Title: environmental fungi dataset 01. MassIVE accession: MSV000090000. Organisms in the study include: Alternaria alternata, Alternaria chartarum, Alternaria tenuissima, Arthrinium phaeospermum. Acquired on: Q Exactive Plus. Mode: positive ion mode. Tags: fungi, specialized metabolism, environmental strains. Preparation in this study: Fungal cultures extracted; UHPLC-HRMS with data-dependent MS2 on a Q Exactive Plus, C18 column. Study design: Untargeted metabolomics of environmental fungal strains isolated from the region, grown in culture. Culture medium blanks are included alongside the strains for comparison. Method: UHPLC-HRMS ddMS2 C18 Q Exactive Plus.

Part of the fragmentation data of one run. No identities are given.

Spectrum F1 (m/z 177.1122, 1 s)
strong (>30%): 61.0293 89.0603 149.0234
medium (5-30%): 167.0560
weak (<5%): 101.0348 107.0529 121.0289 149.0445 169.0348

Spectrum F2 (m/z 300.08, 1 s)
strong (>30%): 65.9507 73.0477 91.0582 269.9975 284.0515 286.0284
medium (5-30%): 92.0571 93.0547 228.0406 268.9959

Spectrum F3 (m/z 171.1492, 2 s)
strong (>30%): 72.0452 89.0716 171.1493
medium (5-30%): 55.0551 69.0706 83.0863
weak (<5%): 73.9125 97.1018 111.0811 135.1171

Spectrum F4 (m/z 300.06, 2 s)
strong (>30%): 91.0582 269.9972 284.0506 286.0288 300.0604
medium (5-30%): 73.0475 92.0571 93.0549 228.0435 268.9981

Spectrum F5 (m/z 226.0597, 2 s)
strong (>30%): 66.0648 226.0631
medium (5-30%): 212.0097
weak (<5%): 66.9801 69.0277 110.1037 210.0306

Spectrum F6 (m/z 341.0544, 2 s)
strong (>30%): 73.0476 91.0580 285.0104 341.0540
medium (5-30%): 268.9791
weak (<5%): 61.0113 71.9580 82.0894 269.0105 303.0211

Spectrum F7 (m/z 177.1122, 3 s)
strong (>30%): 61.0293 89.0604 149.0236
medium (5-30%): 167.0560 169.0350
weak (<5%): 107.0526 127.9418 149.0447

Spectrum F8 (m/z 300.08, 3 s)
strong (>30%): 73.0478 91.0581 269.9971 284.0531 286.0286
medium (5-30%): 66.9360 66.9394 74.0471 228.0422 267.9992

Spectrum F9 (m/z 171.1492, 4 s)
strong (>30%): 72.0452 89.0716 171.1493
medium (5-30%): 55.0551 69.0705 83.0863
weak (<5%): 97.1020 111.0808

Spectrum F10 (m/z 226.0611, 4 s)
strong (>30%): 66.0634 212.0082 226.0630
medium (5-30%): 210.0122 210.0309
weak (<5%): 157.1161 175.9416

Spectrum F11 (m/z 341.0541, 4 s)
strong (>30%): 73.0476 91.0581 285.0100 341.0551
medium (5-30%): 268.9789
weak (<5%): 62.9905 269.0153 270.9935 293.1649 324.9882

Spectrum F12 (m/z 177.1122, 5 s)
strong (>30%): 61.0293 89.0603 149.0236
medium (5-30%): 167.0552 169.0352
weak (<5%): 107.0528 149.0452

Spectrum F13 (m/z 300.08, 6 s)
strong (>30%): 65.9522 73.0476 91.0580 269.9971 286.0290
medium (5-30%): 74.0473 92.0575 93.0549 268.9976 284.0522

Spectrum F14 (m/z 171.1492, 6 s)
strong (>30%): 72.0452 89.0716 171.1494
medium (5-30%): 55.0552 69.0706 83.0862

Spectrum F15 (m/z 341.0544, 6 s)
strong (>30%): 73.0477 91.0580 285.0096 341.0551
medium (5-30%): 65.9575 65.9612 268.9787
weak (<5%): 61.0113 267.0010 324.9902

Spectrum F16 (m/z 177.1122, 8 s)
strong (>30%): 61.0293 89.0604 149.0235
medium (5-30%): 66.9354 167.0561
weak (<5%): 121.0289 149.0450 169.0353

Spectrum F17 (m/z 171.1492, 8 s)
strong (>30%): 72.0452 89.0716 171.1493
medium (5-30%): 55.0551 69.0706 83.0864
weak (<5%): 57.0706 97.0653 111.0816

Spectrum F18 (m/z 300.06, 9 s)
strong (>30%): 73.0475 91.0577 269.9969 286.0287 300.0614
medium (5-30%): 92.0573 93.0547 228.0413 268.9960 284.0499

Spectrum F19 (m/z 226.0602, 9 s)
strong (>30%): 226.0631
medium (5-30%): 66.0640 66.0678 210.0301 212.0093
weak (<5%): 57.0706 110.0002 140.9774 210.0114

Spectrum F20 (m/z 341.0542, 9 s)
strong (>30%): 73.0476 91.0580 285.0099 341.0540
medium (5-30%): 65.9594 268.9787
weak (<5%): 269.0066 299.0592 303.0199 324.9875

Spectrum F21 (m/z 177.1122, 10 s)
strong (>30%): 61.0293 89.0604 149.0236
medium (5-30%): 167.0556
weak (<5%): 66.9348 66.9381 121.0285 149.0446 169.0342

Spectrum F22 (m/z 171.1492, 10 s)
strong (>30%): 72.0452 89.0716 171.1494
medium (5-30%): 55.0552 69.0707 83.0862
weak (<5%): 97.1015 129.0123 132.0028

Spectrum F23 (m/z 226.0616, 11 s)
strong (>30%): 226.0632
medium (5-30%): 66.0640 66.0678 210.0302 212.0085
weak (<5%): 59.0905 91.0581 211.0110

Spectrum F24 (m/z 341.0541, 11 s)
strong (>30%): 73.0476 91.0581 285.0097 341.0545
medium (5-30%): 65.9596 268.9790
weak (<5%): 75.0267 269.0126 299.0608 324.9868

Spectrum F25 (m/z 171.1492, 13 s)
strong (>30%): 72.0452 89.0716 171.1494
medium (5-30%): 53.9399 55.0551 83.0863 112.9675 119.0193 137.0297 147.9690

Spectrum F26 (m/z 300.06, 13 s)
strong (>30%): 91.0582 269.9966 286.0281 300.0616
medium (5-30%): 73.0475 253.8800 267.9998 268.9966 282.0527 284.0510

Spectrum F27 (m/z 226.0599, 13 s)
strong (>30%): 66.0633 226.0630
medium (5-30%): 66.0670 157.9735 192.9122 202.9720 210.0317 212.0086 220.9059

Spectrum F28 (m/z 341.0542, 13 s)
strong (>30%): 73.0476 91.0580 341.0545
medium (5-30%): 66.9498 268.9790 285.0092
weak (<5%): 61.9456 100.8510 117.8953

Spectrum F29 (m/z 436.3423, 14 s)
strong (>30%): 149.0235
medium (5-30%): 71.0863 167.0341 279.1582 391.2860
weak (<5%): 57.0705 191.7899

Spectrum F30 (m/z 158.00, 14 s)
strong (>30%): 97.0082 125.0028
medium (5-30%): 70.0659 78.9978 106.9924 112.0874
weak (<5%): 111.9684 129.9790 139.0181 148.0188

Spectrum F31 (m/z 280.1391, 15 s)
strong (>30%): 262.1288
medium (5-30%): 72.0816 84.0815 118.0867 130.0864 198.1126 216.1232 234.1336 244.1182 280.1392

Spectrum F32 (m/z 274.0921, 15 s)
strong (>30%): 84.0450 97.0290 130.0501 226.0710 238.0710 256.0816
medium (5-30%): 109.0288 142.0500 192.0659 274.0923

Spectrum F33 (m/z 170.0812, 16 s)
strong (>30%): 134.0602 152.0707 170.0812
weak (<5%): 92.0502 93.0579 124.0759 128.9510 136.0621 146.9619

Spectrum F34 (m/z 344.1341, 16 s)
strong (>30%): 326.1235
medium (5-30%): 119.0495 123.0443 136.0758 148.0757 165.0548 182.0813 280.1183 308.1128 344.1335

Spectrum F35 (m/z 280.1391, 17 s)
strong (>30%): 262.1288
medium (5-30%): 72.0816 84.0815 118.0867 130.0863 198.1127 216.1232 234.1338 244.1182 280.1415

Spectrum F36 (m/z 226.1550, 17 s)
strong (>30%): 125.0712 209.1286 226.1552
medium (5-30%): 70.0659 84.0815 130.0501 154.0737
weak (<5%): 84.0450 97.0289 181.1337

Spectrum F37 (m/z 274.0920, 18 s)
strong (>30%): 84.0450 97.0290 130.0501 226.0711 238.0710 256.0816
medium (5-30%): 109.0287 142.0499 192.0659 274.0920

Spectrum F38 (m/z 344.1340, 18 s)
strong (>30%): 326.1238
medium (5-30%): 119.0496 123.0445 136.0758 148.0758 165.0548 182.0816 280.1182 308.1129 344.1344

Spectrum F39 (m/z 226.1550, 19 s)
strong (>30%): 125.0712 209.1287 226.1552
medium (5-30%): 70.0659 84.0815 154.0738 181.1337
weak (<5%): 112.0761 153.0664

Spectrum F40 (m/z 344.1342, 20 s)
strong (>30%): 326.1237
medium (5-30%): 119.0493 123.0444 136.0759 148.0760 165.0545 182.0809 280.1182 308.1134 344.1319

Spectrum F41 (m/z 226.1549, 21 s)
strong (>30%): 125.0712 209.1286 226.1551
medium (5-30%): 70.0659 84.0814 154.0737 181.1338
weak (<5%): 112.0758 153.0662

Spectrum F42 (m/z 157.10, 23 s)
strong (>30%): 70.0659 115.0870
medium (5-30%): 157.0973
weak (<5%): 97.0765 139.0866

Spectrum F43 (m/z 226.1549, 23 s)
strong (>30%): 125.0712 209.1286 226.1551
medium (5-30%): 70.0659 84.0815 154.0738
weak (<5%): 98.0606 112.0761 153.0660 181.1341

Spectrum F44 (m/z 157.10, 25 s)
strong (>30%): 70.0659 115.0869
medium (5-30%): 157.0972
weak (<5%): 97.0765 139.0866

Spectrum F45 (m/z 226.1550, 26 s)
strong (>30%): 125.0712 209.1286 226.1551
medium (5-30%): 70.0659 84.0815 154.0737 181.1336
weak (<5%): 112.0760 129.1028 153.0660

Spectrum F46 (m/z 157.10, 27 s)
strong (>30%): 115.0869
medium (5-30%): 70.0659 157.0972
weak (<5%): 53.9399 97.0765 126.9557 139.0867 144.9662

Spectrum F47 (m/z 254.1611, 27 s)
strong (>30%): 195.1131 254.1614
medium (5-30%): 70.0660 98.0606 125.0712 167.1181 194.1290
weak (<5%): 97.0765 122.0968 237.1349

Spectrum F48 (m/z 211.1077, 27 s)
strong (>30%): 134.0602 152.0707 211.1078
medium (5-30%): 140.0707
weak (<5%): 124.0761 151.0865 169.0977 193.0972

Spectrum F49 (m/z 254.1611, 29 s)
strong (>30%): 195.1130 254.1613
medium (5-30%): 70.0659 98.0606 125.0712 167.1180 194.1290
weak (<5%): 122.0966 237.1345

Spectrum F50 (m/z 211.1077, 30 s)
strong (>30%): 134.0602 152.0708 211.1078
medium (5-30%): 140.0708
weak (<5%): 124.0759 151.0867 169.0972

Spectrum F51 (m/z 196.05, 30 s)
strong (>30%): 61.0115 88.0400 102.0377 148.0428
medium (5-30%): 56.0504 130.9821 171.0131
weak (<5%): 100.0398 120.0481 130.0323

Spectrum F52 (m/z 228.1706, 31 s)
strong (>30%): 211.1443 228.1709
medium (5-30%): 72.0816 84.0815 85.0403 99.0922 112.0761 127.0869 138.1276 183.1492

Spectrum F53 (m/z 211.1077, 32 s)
strong (>30%): 134.0602 152.0707 211.1078
medium (5-30%): 140.0707
weak (<5%): 124.0759 151.0868 169.0971

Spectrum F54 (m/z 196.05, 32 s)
strong (>30%): 61.0115 88.0399 102.0377 148.0428
medium (5-30%): 56.0503
weak (<5%): 90.0379 100.0398 120.0479 130.0321 130.9820

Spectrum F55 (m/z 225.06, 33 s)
strong (>30%): 211.0085 225.0618
medium (5-30%): 73.0476 91.0582 209.0117 209.0298
weak (<5%): 93.0547 192.9971 201.9746 207.0331

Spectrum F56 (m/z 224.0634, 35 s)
strong (>30%): 210.0118 224.0643
medium (5-30%): 73.0476 91.0584 155.9749 158.9770 177.9564 178.0858 200.9725 208.0319

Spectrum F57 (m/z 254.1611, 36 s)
strong (>30%): 195.1129 254.1613
medium (5-30%): 70.0659 98.0605 125.0711 167.1180 194.1290
weak (<5%): 237.1348

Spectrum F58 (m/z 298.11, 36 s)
strong (>30%): 152.0568 166.0724 267.9993
medium (5-30%): 73.0476 91.0579 153.0407 226.0434 282.0516 284.0313
weak (<5%): 266.9991

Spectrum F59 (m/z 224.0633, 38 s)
strong (>30%): 210.0118 224.0643
medium (5-30%): 73.0475 91.0583 155.9746 158.9769 177.9559 200.9728 208.0322
weak (<5%): 130.9820

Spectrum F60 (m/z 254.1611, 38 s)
strong (>30%): 195.1130 254.1613
medium (5-30%): 70.0659 98.0606 125.0712 167.1180 194.1289
weak (<5%): 237.1347

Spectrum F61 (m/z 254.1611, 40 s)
strong (>30%): 195.1129 254.1612
medium (5-30%): 70.0659 98.0605 125.0711 167.1180 194.1292
weak (<5%): 237.1349

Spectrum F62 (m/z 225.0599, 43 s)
strong (>30%): 211.0085 225.0618
medium (5-30%): 73.0475 91.0581 209.0113 209.0303
weak (<5%): 70.0658 93.0547 201.9725 207.0330

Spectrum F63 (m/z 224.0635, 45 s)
strong (>30%): 210.0119 224.0645
medium (5-30%): 73.0475 91.0583 155.9747 158.9769 177.9567 200.9721 208.0321 209.0115

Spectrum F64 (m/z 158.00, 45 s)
strong (>30%): 97.0082 125.0028
medium (5-30%): 70.0659 78.9977 106.9924 112.0762
weak (<5%): 116.0708 116.9862 134.9965 139.0184

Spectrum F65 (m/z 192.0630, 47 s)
strong (>30%): 192.0632
medium (5-30%): 55.9352 67.0832 90.9483 105.0702 118.9430 133.0649 136.9530 141.0139 164.9478

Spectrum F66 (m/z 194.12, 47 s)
strong (>30%): 135.0441 194.1176
medium (5-30%): 58.0660 107.0495 170.9731
weak (<5%): 82.9339 137.0597 141.9709 142.9781 149.0593

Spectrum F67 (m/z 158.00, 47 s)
strong (>30%): 97.0082 125.0028
medium (5-30%): 70.0659 78.9977 106.9924 116.0710
weak (<5%): 98.0605 112.0761 116.9864 139.0183

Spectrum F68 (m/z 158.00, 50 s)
strong (>30%): 97.0082 125.0028
medium (5-30%): 78.9977 106.9924
weak (<5%): 70.0659 111.9688 116.0708 116.9860 134.9966 139.0183

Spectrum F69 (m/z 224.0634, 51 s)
strong (>30%): 210.0117 224.0644
medium (5-30%): 65.8879 73.0475 91.0581 155.9746 158.9764 177.9556 200.9723 208.0323

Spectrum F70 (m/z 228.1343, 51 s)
strong (>30%): 141.1023 211.1078
medium (5-30%): 85.0403 113.0348 113.1077 169.0972
weak (<5%): 69.0707 86.0972 96.0817 228.1357

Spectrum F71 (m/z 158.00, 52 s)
strong (>30%): 97.0081 125.0028
medium (5-30%): 78.9977 106.9924 139.0184
weak (<5%): 98.9759 111.9688 116.9863 134.9966 148.0189

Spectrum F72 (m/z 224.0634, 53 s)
strong (>30%): 210.0117 224.0642
medium (5-30%): 65.8877 73.0475 155.9750 156.9823 158.9766 177.9562 200.9726 208.0315

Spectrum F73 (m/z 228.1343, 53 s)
strong (>30%): 141.1023 211.1078
medium (5-30%): 85.0403 96.0813 113.1077 169.0970
weak (<5%): 69.0705 73.0403 113.0350 228.1344

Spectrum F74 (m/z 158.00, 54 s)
strong (>30%): 97.0081 125.0027
medium (5-30%): 78.9977 106.9924 139.0180
weak (<5%): 65.9530 98.9758 111.9687 116.9862 134.9963

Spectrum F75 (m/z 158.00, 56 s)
strong (>30%): 97.0081 125.0028
medium (5-30%): 78.9977 106.9924
weak (<5%): 98.9759 111.9688 116.9860 134.9966 139.0183 158.0030

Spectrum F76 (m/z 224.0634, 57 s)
strong (>30%): 210.0117 224.0642
medium (5-30%): 73.0477 91.0583 155.9745 158.9768 177.9561 200.9722 208.0319 209.0119

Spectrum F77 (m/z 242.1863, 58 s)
strong (>30%): 225.1598 242.1862
medium (5-30%): 84.0814 85.0404 86.0970 112.0759 113.1077 141.1023 152.1431 197.1647

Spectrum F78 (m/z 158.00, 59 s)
strong (>30%): 97.0082 125.0028
medium (5-30%): 78.9977 106.9924
weak (<5%): 98.9758 111.9688 116.9862 134.9967 139.0184 158.0027

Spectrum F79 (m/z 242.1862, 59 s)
strong (>30%): 225.1599 242.1863
medium (5-30%): 84.0814 85.0403 86.0971 112.0762 113.1077 141.1024 152.1434 197.1650

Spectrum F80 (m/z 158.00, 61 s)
strong (>30%): 97.0081 125.0028
medium (5-30%): 78.9977 106.9924
weak (<5%): 98.9760 102.0918 111.9686 116.9864 134.9965 139.0181

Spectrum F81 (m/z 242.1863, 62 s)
strong (>30%): 225.1599 242.1863
medium (5-30%): 84.0815 85.0403 86.0971 112.0761 113.1078 141.1024 152.1434 197.1651

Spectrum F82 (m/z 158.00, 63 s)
strong (>30%): 97.0081 125.0028
medium (5-30%): 78.9977 106.9924
weak (<5%): 102.0916 111.9688 116.9863 130.0651 134.9964 139.0184

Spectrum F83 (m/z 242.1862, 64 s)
strong (>30%): 225.1598 242.1863
medium (5-30%): 84.0815 85.0403 86.0971 112.0761 113.1076 141.1024 152.1432 197.1651

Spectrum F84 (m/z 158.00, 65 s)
strong (>30%): 97.0082 125.0028
medium (5-30%): 78.9978 106.9924
weak (<5%): 98.9760 111.9691 116.9864 130.0653 134.9967 139.0182

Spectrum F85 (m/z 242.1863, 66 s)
strong (>30%): 225.1599 242.1864
medium (5-30%): 84.0815 85.0403 86.0970 112.0760 113.1077 141.1024 152.1436 197.1652

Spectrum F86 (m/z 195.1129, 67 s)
strong (>30%): 70.0659 195.1127
medium (5-30%): 98.0605
weak (<5%): 89.0603 136.0473 139.0181

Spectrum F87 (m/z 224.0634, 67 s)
strong (>30%): 210.0117 224.0643
medium (5-30%): 73.0475 91.0584 155.9747 158.9768 177.9557 200.9726 208.0325
weak (<5%): 130.9818

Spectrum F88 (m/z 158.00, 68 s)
strong (>30%): 97.0082 125.0028
medium (5-30%): 78.9977 106.9924
weak (<5%): 98.9757 111.9687 116.9862 139.0183 148.0189 158.0032

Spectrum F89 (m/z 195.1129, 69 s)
strong (>30%): 70.0659 195.1127
medium (5-30%): 98.0605
weak (<5%): 89.0603 121.0079 136.0476 139.0185

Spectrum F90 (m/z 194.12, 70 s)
strong (>30%): 135.0442 194.1177
medium (5-30%): 58.0660 107.0495 170.9731
weak (<5%): 82.9338 137.0594 141.9702 142.9783 149.0599

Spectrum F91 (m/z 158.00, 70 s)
strong (>30%): 97.0081 125.0027
medium (5-30%): 78.9977 106.9924
weak (<5%): 98.9760 111.9689 116.9861 134.9967 139.0183 158.0027

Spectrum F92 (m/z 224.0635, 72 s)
strong (>30%): 210.0120 224.0643
medium (5-30%): 73.0476 91.0582 130.9819 155.9747 158.9768 177.9563 200.9727 208.0322

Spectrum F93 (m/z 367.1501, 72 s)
strong (>30%): 144.0809 146.0602 188.0709 229.0970 349.1392 367.1489
medium (5-30%): 130.0653 156.0808 331.1287 332.1140

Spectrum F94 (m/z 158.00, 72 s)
strong (>30%): 97.0081 125.0028
medium (5-30%): 78.9977 106.9924 139.0182
weak (<5%): 98.9760 111.9688 116.9863 134.9966 158.0030

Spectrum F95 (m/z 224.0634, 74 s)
strong (>30%): 210.0117 224.0643
medium (5-30%): 73.0475 91.0582 155.9746 158.9767 177.9563 200.9723 208.0316
weak (<5%): 209.0122

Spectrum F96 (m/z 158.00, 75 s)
strong (>30%): 97.0081 125.0028
medium (5-30%): 78.9978 106.9924
weak (<5%): 98.9759 111.9687 116.9862 134.9967 139.0182 158.0027

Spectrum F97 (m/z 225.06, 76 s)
strong (>30%): 211.0085 225.0618
medium (5-30%): 73.0476 91.0582 207.0329 209.0110 209.0301
weak (<5%): 192.9968 194.9780 201.9727

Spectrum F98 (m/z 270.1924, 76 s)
strong (>30%): 211.1442 270.1924
medium (5-30%): 86.0971 98.0605 183.1493 253.1659
weak (<5%): 70.0659 138.1276 141.1022 166.1223

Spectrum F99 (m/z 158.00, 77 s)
strong (>30%): 97.0081 125.0027
medium (5-30%): 78.9977 106.9924
weak (<5%): 98.9760 111.9689 116.9862 134.9963 139.0181 158.0028

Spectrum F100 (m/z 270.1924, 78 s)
strong (>30%): 211.1442 270.1925
medium (5-30%): 86.0970 98.0606 183.1492 253.1658
weak (<5%): 70.0660 138.1277 141.1022 166.1228

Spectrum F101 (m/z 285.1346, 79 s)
strong (>30%): 110.0717 285.1346
medium (5-30%): 82.0533 83.0611 120.0810 166.0612 212.1183 257.1397
weak (<5%): 268.1087 268.9765

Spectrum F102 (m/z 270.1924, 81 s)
strong (>30%): 211.1441 270.1924
medium (5-30%): 86.0970 98.0605 183.1492 253.1658
weak (<5%): 70.0658 138.1276 141.1022 166.1228

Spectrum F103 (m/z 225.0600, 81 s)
strong (>30%): 211.0085 225.0617
medium (5-30%): 73.0475 91.0580 93.0546 207.0325 209.0107 209.0299
weak (<5%): 192.9983 201.9731

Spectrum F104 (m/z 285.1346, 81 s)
strong (>30%): 110.0716 285.1345
medium (5-30%): 82.0533 83.0611 120.0810 166.0610 212.1181 257.1395 268.9776
weak (<5%): 268.1082

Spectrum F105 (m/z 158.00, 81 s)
strong (>30%): 97.0081 125.0028
medium (5-30%): 78.9977 106.9924
weak (<5%): 116.9862 139.0182 140.1072 148.0181 158.0028

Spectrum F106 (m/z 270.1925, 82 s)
strong (>30%): 211.1441 270.1924
medium (5-30%): 86.0971 98.0605 183.1492 253.1655
weak (<5%): 70.0659 138.1278 141.1021 166.1227

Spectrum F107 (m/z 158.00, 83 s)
strong (>30%): 97.0081 125.0027
medium (5-30%): 78.9977 106.9923
weak (<5%): 116.9861 139.0183 158.0031

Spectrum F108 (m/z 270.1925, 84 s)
strong (>30%): 211.1441 270.1924
medium (5-30%): 86.0968 98.0605 183.1493 253.1663
weak (<5%): 110.0604 138.1278 141.1021 166.1226

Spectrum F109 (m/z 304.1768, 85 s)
strong (>30%): 245.1287 304.1767
medium (5-30%): 70.0658 91.0548 98.0605 120.0810 200.1072 217.1323 287.1503
weak (<5%): 226.8934

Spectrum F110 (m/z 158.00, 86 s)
strong (>30%): 97.0081 125.0027
medium (5-30%): 78.9977 106.9923
weak (<5%): 98.9758 116.9860 139.0181

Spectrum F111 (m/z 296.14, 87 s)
strong (>30%): 164.0931
medium (5-30%): 180.0879
weak (<5%): 91.0580 226.0436

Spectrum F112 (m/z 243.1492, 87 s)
strong (>30%): 121.0650
medium (5-30%): 65.9503 93.0706 103.0548 123.0919 243.1495
weak (<5%): 70.0659 86.0969 91.0547 95.0495

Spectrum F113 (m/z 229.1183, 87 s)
strong (>30%): 86.0970 116.0709 141.1022 211.1077
medium (5-30%): 70.0658 85.0403 113.0349 113.1076 158.9769 169.0972

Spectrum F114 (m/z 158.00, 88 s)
strong (>30%): 97.0081 125.0027
medium (5-30%): 78.9977 106.9924
weak (<5%): 116.9861 139.0181 158.0024

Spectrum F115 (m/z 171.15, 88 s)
strong (>30%): 72.0451 89.0715 171.1491
medium (5-30%): 55.0550 83.0862 126.9554 144.9661
weak (<5%): 53.9398 69.0705 121.9502

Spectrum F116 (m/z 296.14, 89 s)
strong (>30%): 164.0931 180.0879
weak (<5%): 70.0656 110.0352 117.0549 226.0438

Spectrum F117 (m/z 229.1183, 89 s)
strong (>30%): 141.1022 211.1077
medium (5-30%): 69.0705 70.0659 85.0403 86.0970 113.0348 113.1077 116.0709 169.0970

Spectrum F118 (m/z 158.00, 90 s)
strong (>30%): 97.0081 106.9923 125.0027
medium (5-30%): 78.9976
weak (<5%): 111.0236 139.0182 158.0029
